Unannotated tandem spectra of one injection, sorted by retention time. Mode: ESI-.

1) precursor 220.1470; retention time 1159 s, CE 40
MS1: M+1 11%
+++ above 33% of base peak: 220.1469
++ 8-33%: 205.1236
+ below 8%: 55.0362, 55.0390, 55.0443, 116.9279, 148.0531, 177.1286, 205.1458

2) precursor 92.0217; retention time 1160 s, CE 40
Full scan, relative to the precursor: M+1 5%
+++ above 33% of base peak: 75.9902
++ 8-33%: 59.9671, 65.0145, 74.9908, 92.0208
+ below 8%: 60.9665

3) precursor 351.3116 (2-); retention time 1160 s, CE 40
+++ above 33% of base peak: 116.9286
++ 8-33%: 78.9589, 117.9288, 342.3064
+ below 8%: 56.0987, 62.9641, 79.3198, 118.0443, 156.9469, 174.9561, 267.8094, 332.8472, 584.8530

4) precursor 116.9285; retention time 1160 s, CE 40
+++ above 33% of base peak: 100.9258
+ below 8%: 55.9367, 88.1209, 88.8760, 91.9788

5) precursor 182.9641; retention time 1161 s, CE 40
+++ above 33% of base peak: 90.9236, 123.0087, 153.0074
++ 8-33%: 96.9588, 106.9186, 109.0172, 112.9607, 112.9857, 121.0932

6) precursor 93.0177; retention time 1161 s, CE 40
+++ above 33% of base peak: 65.0396, 74.9907, 76.9876
++ 8-33%: 73.0115

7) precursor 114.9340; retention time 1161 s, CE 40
+++ above 33% of base peak: 114.9340
++ 8-33%: 97.9312
+ below 8%: 67.0528, 71.0502, 84.9914, 104.0616

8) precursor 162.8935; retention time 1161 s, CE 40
+++ above 33% of base peak: 116.9207, 133.0659, 162.8937
++ 8-33%: 147.0813

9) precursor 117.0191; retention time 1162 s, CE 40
+++ above 33% of base peak: 99.9258

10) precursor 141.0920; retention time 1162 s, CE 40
+++ above 33% of base peak: 57.8650, 68.1413, 79.7424, 125.0463, 141.0920

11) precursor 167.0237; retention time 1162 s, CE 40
+++ above 33% of base peak: 68.9957
++ 8-33%: 79.9573, 107.0050, 147.0177
+ below 8%: 73.0694, 83.0139, 106.9186, 108.0226, 127.0116, 151.0066, 167.0235

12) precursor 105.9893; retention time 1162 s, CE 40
+++ above 33% of base peak: 59.9964, 78.9590
++ 8-33%: 55.3751, 59.2195, 60.1129, 73.3010, 89.5411

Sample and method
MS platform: Thermo Q Exactive HF-X Orbitrap
Method: negative ion data-dependent MS/MS
Run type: pooled QC
Sample: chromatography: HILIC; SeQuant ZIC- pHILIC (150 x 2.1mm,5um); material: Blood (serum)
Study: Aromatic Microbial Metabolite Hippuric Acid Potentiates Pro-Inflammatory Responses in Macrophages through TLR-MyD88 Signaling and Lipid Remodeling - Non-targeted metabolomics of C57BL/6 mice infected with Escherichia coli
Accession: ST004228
